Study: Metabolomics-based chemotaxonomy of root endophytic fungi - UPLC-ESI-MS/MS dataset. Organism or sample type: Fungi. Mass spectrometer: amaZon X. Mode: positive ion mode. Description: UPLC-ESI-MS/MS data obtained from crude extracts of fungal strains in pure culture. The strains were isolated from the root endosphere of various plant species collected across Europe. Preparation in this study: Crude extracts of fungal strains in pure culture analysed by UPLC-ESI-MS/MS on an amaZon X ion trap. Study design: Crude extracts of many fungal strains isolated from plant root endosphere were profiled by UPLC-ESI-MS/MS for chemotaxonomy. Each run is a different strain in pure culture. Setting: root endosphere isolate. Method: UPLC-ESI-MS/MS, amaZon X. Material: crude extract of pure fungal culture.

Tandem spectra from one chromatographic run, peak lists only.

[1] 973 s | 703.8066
mz[262.9460] = 32;
mz[350.0441] = 28;
mz[409.1808] = 23;
mz[419.2128] = 41;
mz[422.3654] = 27;
mz[429.2095] = 23;
mz[445.9202] = 27;
mz[495.3203] = 28;
mz[506.2724] = 28;
mz[555.2908] = 43;
mz[561.2697] = 23;
mz[569.3044] = 100;
mz[570.2714] = 85;
mz[575.2407] = 24;
mz[587.4281] = 24;
mz[592.2080] = 22;
mz[603.4282] = 32;
mz[636.2747] = 25;
mz[659.3766] = 81;
mz[669.8058] = 41;
mz[682.9280] = 23;
mz[685.4211] = 37

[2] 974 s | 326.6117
mz[184.2032] = 7;
mz[186.1949] = 100;
mz[187.2155] = 11

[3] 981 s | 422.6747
mz[134.0954] = 12;
mz[148.0747] = 12;
mz[322.2563] = 11;
mz[323.2783] = 4;
mz[336.2468] = 100;
mz[337.2479] = 31;
mz[338.2271] = 4;
mz[350.1879] = 8;
mz[351.2031] = 7;
mz[364.2397] = 3

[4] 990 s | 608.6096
mz[221.1468] = 30;
mz[283.1782] = 56;
mz[296.1465] = 24;
mz[309.0219] = 25;
mz[353.7091] = 25;
mz[355.0411] = 56;
mz[391.1780] = 25;
mz[404.1795] = 25;
mz[422.2093] = 70;
mz[439.8661] = 26;
mz[444.1468] = 47;
mz[465.9287] = 24;
mz[495.4004] = 28;
mz[533.2407] = 27;
mz[547.1786] = 32;
mz[551.2722] = 36;
mz[588.6791] = 27;
mz[589.5058] = 64;
mz[590.2067] = 100;
mz[590.5812] = 88;
mz[591.5830] = 63;
mz[606.3480] = 87

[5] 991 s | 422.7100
mz[134.0924] = 4;
mz[148.1182] = 11;
mz[195.1087] = 3;
mz[239.0645] = 4;
mz[296.1417] = 6;
mz[322.1819] = 15;
mz[336.2492] = 100;
mz[337.2205] = 30;
mz[338.2787] = 6;
mz[350.2484] = 9;
mz[351.0566] = 6;
mz[351.2406] = 5;
mz[352.7194] = 5;
mz[364.3542] = 4;
mz[377.1340] = 5

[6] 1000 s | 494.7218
mz[242.2766] = 9;
mz[268.2670] = 6;
mz[269.2783] = 4;
mz[270.3110] = 100;
mz[271.3084] = 29;
mz[283.0893] = 6;
mz[296.2924] = 4;
mz[298.3536] = 17;
mz[327.1378] = 4;
mz[327.3360] = 4;
mz[381.2416] = 7;
mz[408.3107] = 4;
mz[449.3057] = 4;
mz[452.7116] = 3;
mz[455.5217] = 3;
mz[475.3134] = 4;
mz[476.1213] = 4;
mz[478.1977] = 4;
mz[484.4279] = 3;
mz[486.0236] = 4

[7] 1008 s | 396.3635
mz[117.0844] = 6;
mz[118.0997] = 6;
mz[131.1437] = 8;
mz[134.1399] = 100;
mz[135.0680] = 17;
mz[192.2093] = 6;
mz[212.1157] = 7;
mz[241.1378] = 8;
mz[270.1472] = 6;
mz[284.2926] = 18;
mz[311.1185] = 19;
mz[323.1548] = 18;
mz[324.1883] = 6;
mz[340.2872] = 40;
mz[341.3182] = 16;
mz[349.3117] = 11;
mz[350.1076] = 6;
mz[352.3040] = 12;
mz[360.1782] = 6;
mz[377.2357] = 17;
mz[378.3130] = 7;
mz[394.3112] = 26

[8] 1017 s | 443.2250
mz[171.1154] = 17;
mz[186.1558] = 100;
mz[187.1155] = 47;
mz[241.0248] = 19;
mz[261.0574] = 78;
mz[282.1740] = 15;
mz[300.2438] = 36;
mz[301.2712] = 24;
mz[302.9929] = 15;
mz[309.0312] = 11;
mz[311.2538] = 22;
mz[351.0218] = 12;
mz[373.2733] = 28;
mz[385.2959] = 28;
mz[389.3030] = 11;
mz[413.2969] = 13;
mz[423.0847] = 12;
mz[423.4380] = 38;
mz[424.2191] = 29;
mz[425.3465] = 11;
mz[426.1866] = 13;
mz[426.4028] = 12

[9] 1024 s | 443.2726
mz[174.9906] = 9;
mz[186.1789] = 100;
mz[188.0664] = 13;
mz[240.2398] = 18;
mz[251.8659] = 8;
mz[253.1511] = 9;
mz[261.0330] = 49;
mz[269.2037] = 18;
mz[282.2934] = 12;
mz[283.0239] = 6;
mz[283.2070] = 11;
mz[300.2455] = 20;
mz[307.0219] = 7;
mz[325.2093] = 7;
mz[345.1169] = 8;
mz[356.1468] = 13;
mz[406.1470] = 9;
mz[415.3110] = 6;
mz[423.3936] = 26;
mz[424.2172] = 14;
mz[425.2868] = 7;
mz[427.2928] = 25

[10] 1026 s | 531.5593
mz[173.0844] = 15;
mz[184.0309] = 13;
mz[195.0346] = 53;
mz[252.0497] = 17;
mz[301.0817] = 22;
mz[311.1638] = 13;
mz[321.1765] = 16;
mz[331.1414] = 14;
mz[339.2722] = 14;
mz[349.1587] = 100;
mz[361.0843] = 15;
mz[391.7407] = 24;
mz[458.2939] = 42;
mz[459.4031] = 18;
mz[462.0730] = 18;
mz[463.0333] = 19;
mz[485.2524] = 19;
mz[495.2578] = 17;
mz[500.3768] = 20;
mz[512.3291] = 33;
mz[513.2341] = 41;
mz[515.2196] = 17

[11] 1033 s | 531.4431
mz[194.9899] = 39;
mz[195.1700] = 37;
mz[240.2411] = 18;
mz[247.1247] = 26;
mz[250.9065] = 25;
mz[339.4210] = 28;
mz[349.0857] = 100;
mz[349.3778] = 21;
mz[359.2573] = 18;
mz[362.8085] = 83;
mz[422.0302] = 27;
mz[453.3344] = 23;
mz[458.3639] = 28;
mz[485.5332] = 33;
mz[487.2969] = 39;
mz[496.1493] = 18;
mz[512.2988] = 46;
mz[513.2228] = 56;
mz[514.2679] = 35;
mz[514.6075] = 47;
mz[515.2991] = 20;
mz[516.3344] = 22

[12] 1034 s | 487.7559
mz[165.1188] = 35;
mz[230.1230] = 15;
mz[231.1034] = 18;
mz[243.2395] = 14;
mz[244.2092] = 15;
mz[275.1786] = 20;
mz[287.2719] = 15;
mz[305.1332] = 100;
mz[315.2158] = 27;
mz[349.0587] = 15;
mz[352.6515] = 14;
mz[357.2112] = 14;
mz[413.1622] = 23;
mz[425.2523] = 26;
mz[430.3341] = 25;
mz[437.3385] = 40;
mz[441.4097] = 21;
mz[451.3080] = 19;
mz[469.3254] = 47;
mz[470.3376] = 34;
mz[471.3588] = 29;
mz[472.3273] = 22

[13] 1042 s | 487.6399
mz[175.0683] = 21;
mz[177.1340] = 20;
mz[187.2389] = 17;
mz[189.0826] = 20;
mz[223.2068] = 20;
mz[265.2091] = 18;
mz[275.2255] = 19;
mz[282.1686] = 33;
mz[285.2151] = 21;
mz[286.1155] = 19;
mz[297.2406] = 25;
mz[305.0876] = 100;
mz[372.2269] = 20;
mz[404.2640] = 27;
mz[411.3709] = 42;
mz[422.3975] = 22;
mz[428.2902] = 23;
mz[441.2034] = 27;
mz[468.2698] = 23;
mz[469.2833] = 41;
mz[470.1980] = 40;
mz[471.1873] = 22

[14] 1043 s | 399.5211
mz[118.0219] = 12;
mz[147.0283] = 36;
mz[149.0841] = 9;
mz[217.0276] = 30;
mz[230.9882] = 17;
mz[281.2043] = 12;
mz[282.2584] = 10;
mz[287.0433] = 15;
mz[288.1780] = 17;
mz[296.2880] = 14;
mz[298.1688] = 18;
mz[298.9954] = 9;
mz[300.1155] = 11;
mz[301.1107] = 18;
mz[311.2874] = 13;
mz[312.2274] = 12;
mz[328.3586] = 14;
mz[342.0843] = 11;
mz[380.3831] = 9;
mz[381.3343] = 13;
mz[382.3803] = 100;
mz[387.6671] = 15

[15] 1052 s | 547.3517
mz[235.0773] = 58;
mz[237.0833] = 9;
mz[291.1060] = 100;
mz[292.1736] = 16;
mz[343.1216] = 9;
mz[349.1107] = 17;
mz[350.3051] = 10;
mz[379.1246] = 12;
mz[409.3232] = 12;
mz[418.3345] = 13;
mz[432.1483] = 15;
mz[479.0547] = 13;
mz[502.2129] = 15;
mz[510.2316] = 9;
mz[511.2039] = 10;
mz[517.5601] = 9;
mz[528.2015] = 24;
mz[529.1234] = 14;
mz[529.3032] = 18;
mz[530.2601] = 16;
mz[531.2446] = 16;
mz[545.3639] = 60

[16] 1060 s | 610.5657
mz[268.9416] = 17;
mz[269.9591] = 5;
mz[270.8924] = 4;
mz[284.9219] = 6;
mz[355.0182] = 100;
mz[356.0136] = 25;
mz[357.0102] = 15;
mz[590.5988] = 15;
mz[591.5732] = 11;
mz[592.3331] = 3;
mz[592.6366] = 4

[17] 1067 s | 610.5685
mz[268.9258] = 17;
mz[269.9685] = 4;
mz[270.9680] = 6;
mz[284.9711] = 8;
mz[341.0641] = 3;
mz[355.0109] = 100;
mz[355.9985] = 26;
mz[357.0202] = 9;
mz[373.3694] = 3;
mz[590.5918] = 8;
mz[591.5564] = 28;
mz[591.7372] = 10;
mz[592.5734] = 8

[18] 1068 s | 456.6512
mz[200.1979] = 100;
mz[201.1548] = 9;
mz[282.3226] = 4;
mz[283.2188] = 4;
mz[300.2266] = 25;
mz[301.3328] = 10;
mz[330.2094] = 5;
mz[393.3190] = 6;
mz[438.1428] = 5;
mz[438.4645] = 11;
mz[439.1705] = 7;
mz[439.5124] = 5;
mz[446.2096] = 3

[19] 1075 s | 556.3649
mz[295.2415] = 16;
mz[298.2686] = 9;
mz[502.6839] = 7;
mz[503.1700] = 13;
mz[510.2142] = 10;
mz[520.5976] = 9;
mz[526.2205] = 8;
mz[527.3132] = 7;
mz[528.2489] = 38;
mz[529.2584] = 7;
mz[533.1718] = 7;
mz[533.9226] = 7;
mz[538.1963] = 9;
mz[538.6039] = 17;
mz[540.1341] = 7;
mz[541.1882] = 7;
mz[542.2572] = 8;
mz[545.2889] = 8;
mz[546.1749] = 7;
mz[547.1876] = 100;
mz[547.6792] = 56;
mz[548.1710] = 43

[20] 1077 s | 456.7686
mz[200.1640] = 100;
mz[201.1132] = 17;
mz[202.0696] = 4;
mz[239.1978] = 4;
mz[271.1791] = 7;
mz[282.2864] = 16;
mz[300.2888] = 23;
mz[300.8174] = 4;
mz[301.2675] = 13;
mz[306.7539] = 5;
mz[375.2442] = 13;
mz[377.0471] = 6;
mz[381.2198] = 5;
mz[411.1889] = 9;
mz[413.4454] = 4;
mz[415.2295] = 7;
mz[425.4604] = 7;
mz[438.4652] = 11;
mz[440.3900] = 6;
mz[441.2444] = 4;
mz[446.5241] = 4;
mz[449.3969] = 5

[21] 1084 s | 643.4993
mz[283.1620] = 88;
mz[284.1938] = 47;
mz[339.1879] = 69;
mz[359.1126] = 40;
mz[361.2290] = 100;
mz[411.3353] = 36;
mz[471.7723] = 86;
mz[486.0565] = 54;
mz[535.4112] = 39;
mz[553.9910] = 67;
mz[598.9745] = 61;
mz[600.8586] = 51;
mz[614.7129] = 47;
mz[620.2882] = 51;
mz[622.1672] = 83;
mz[623.4803] = 48;
mz[625.2361] = 51;
mz[626.4684] = 36;
mz[629.0538] = 44;
mz[631.1780] = 47;
mz[631.4648] = 49;
mz[632.7093] = 36

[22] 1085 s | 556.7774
mz[295.1242] = 23;
mz[298.2381] = 17;
mz[323.2207] = 21;
mz[336.9562] = 20;
mz[425.2065] = 17;
mz[510.2455] = 22;
mz[512.1716] = 28;
mz[528.1025] = 42;
mz[528.3339] = 24;
mz[529.5242] = 17;
mz[531.1476] = 16;
mz[532.0717] = 23;
mz[538.4452] = 28;
mz[539.2427] = 16;
mz[541.0863] = 18;
mz[542.6025] = 27;
mz[546.7616] = 20;
mz[547.1636] = 100;
mz[547.6754] = 62;
mz[548.1917] = 73;
mz[549.2306] = 39;
mz[555.1907] = 94

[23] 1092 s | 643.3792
mz[227.8030] = 38;
mz[283.1307] = 43;
mz[284.2230] = 73;
mz[333.1470] = 87;
mz[517.2742] = 64;
mz[531.0531] = 44;
mz[539.4602] = 39;
mz[550.9435] = 48;
mz[568.2414] = 52;
mz[577.4367] = 63;
mz[597.0588] = 48;
mz[599.0852] = 44;
mz[601.7817] = 100;
mz[611.2096] = 57;
mz[619.9084] = 62;
mz[621.3709] = 52;
mz[624.7080] = 45;
mz[625.0737] = 50;
mz[625.3764] = 42;
mz[633.3351] = 45;
mz[634.8771] = 46;
mz[636.2090] = 41

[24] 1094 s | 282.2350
mz[109.1315] = 16;
mz[111.0633] = 12;
mz[121.1165] = 11;
mz[125.0084] = 10;
mz[135.0863] = 16;
mz[139.0779] = 10;
mz[142.1083] = 9;
mz[163.1651] = 16;
mz[165.0571] = 10;
mz[169.1034] = 9;
mz[177.0662] = 12;
mz[190.8666] = 14;
mz[195.1042] = 7;
mz[201.8656] = 8;
mz[205.1372] = 8;
mz[241.8115] = 7;
mz[245.0993] = 12;
mz[246.7658] = 10;
mz[247.2002] = 100;
mz[248.1382] = 20;
mz[260.3050] = 7;
mz[265.2112] = 68

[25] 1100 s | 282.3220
mz[114.0769] = 8;
mz[121.1549] = 9;
mz[135.1064] = 15;
mz[137.1100] = 10;
mz[142.0670] = 6;
mz[143.0216] = 4;
mz[149.1209] = 20;
mz[157.1082] = 5;
mz[163.0814] = 13;
mz[185.1781] = 4;
mz[191.1524] = 11;
mz[198.2104] = 6;
mz[205.1039] = 8;
mz[207.1016] = 9;
mz[209.1740] = 6;
mz[244.9300] = 4;
mz[247.2002] = 100;
mz[255.8657] = 11;
mz[263.2237] = 7;
mz[264.1242] = 8;
mz[265.1688] = 70;
mz[266.1684] = 13

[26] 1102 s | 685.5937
mz[429.2277] = 29;
mz[501.3155] = 56;
mz[502.2977] = 29;
mz[587.3879] = 9;
mz[593.9926] = 9;
mz[606.9594] = 9;
mz[617.7833] = 18;
mz[627.4282] = 10;
mz[633.5053] = 14;
mz[634.7719] = 13;
mz[649.6368] = 17;
mz[656.8041] = 12;
mz[657.0627] = 18;
mz[659.5500] = 14;
mz[660.9472] = 15;
mz[661.1519] = 14;
mz[666.5864] = 100;
mz[666.8026] = 19;
mz[667.6471] = 74;
mz[668.5349] = 11;
mz[671.1471] = 17;
mz[678.1193] = 20

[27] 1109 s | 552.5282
mz[218.9293] = 29;
mz[246.0715] = 30;
mz[253.0148] = 31;
mz[361.8272] = 100;
mz[436.0493] = 53;
mz[453.9962] = 28;
mz[476.9406] = 33;
mz[491.0704] = 28;
mz[491.4727] = 28;
mz[492.5112] = 50;
mz[494.2971] = 28;
mz[495.0640] = 41;
mz[497.6619] = 42;
mz[504.7965] = 31;
mz[508.7798] = 56;
mz[521.2752] = 27;
mz[523.3466] = 31;
mz[523.5903] = 68;
mz[524.0844] = 36;
mz[529.5503] = 33;
mz[534.2275] = 32;
mz[540.3427] = 28

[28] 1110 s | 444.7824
mz[248.0217] = 30;
mz[254.9281] = 30;
mz[261.0847] = 28;
mz[309.9835] = 100;
mz[310.1720] = 31;
mz[312.0941] = 37;
mz[338.1465] = 41;
mz[343.3394] = 35;
mz[345.1208] = 27;
mz[345.7950] = 32;
mz[396.9472] = 31;
mz[398.0570] = 33;
mz[398.2123] = 35;
mz[398.7500] = 26;
mz[398.9463] = 37;
mz[402.8032] = 33;
mz[407.8800] = 45;
mz[420.3033] = 30;
mz[420.7833] = 39;
mz[425.8340] = 32;
mz[436.2092] = 41;
mz[437.4393] = 30

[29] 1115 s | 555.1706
mz[311.2412] = 38;
mz[364.2616] = 46;
mz[368.0779] = 74;
mz[425.1408] = 39;
mz[455.1811] = 100;
mz[457.4292] = 59;
mz[488.4464] = 56;
mz[494.7216] = 41;
mz[495.0592] = 44;
mz[497.8445] = 41;
mz[514.3674] = 74;
mz[524.9631] = 53;
mz[526.7096] = 38;
mz[529.7721] = 94;
mz[530.1948] = 43;
mz[533.8348] = 55;
mz[537.0952] = 45;
mz[538.4822] = 43;
mz[541.1785] = 45;
mz[544.3362] = 41;
mz[545.4912] = 41;
mz[547.2098] = 69

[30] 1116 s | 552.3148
mz[246.0016] = 38;
mz[361.8804] = 100;
mz[453.1921] = 38;
mz[455.2177] = 37;
mz[476.2432] = 25;
mz[487.9295] = 34;
mz[491.0529] = 29;
mz[492.0959] = 46;
mz[496.0413] = 52;
mz[499.0132] = 45;
mz[507.0818] = 22;
mz[511.3074] = 25;
mz[514.2440] = 32;
mz[518.9623] = 32;
mz[527.9061] = 24;
mz[528.1759] = 23;
mz[530.8308] = 26;
mz[533.6473] = 25;
mz[534.2029] = 57;
mz[540.5154] = 46;
mz[541.1783] = 41;
mz[541.8589] = 22
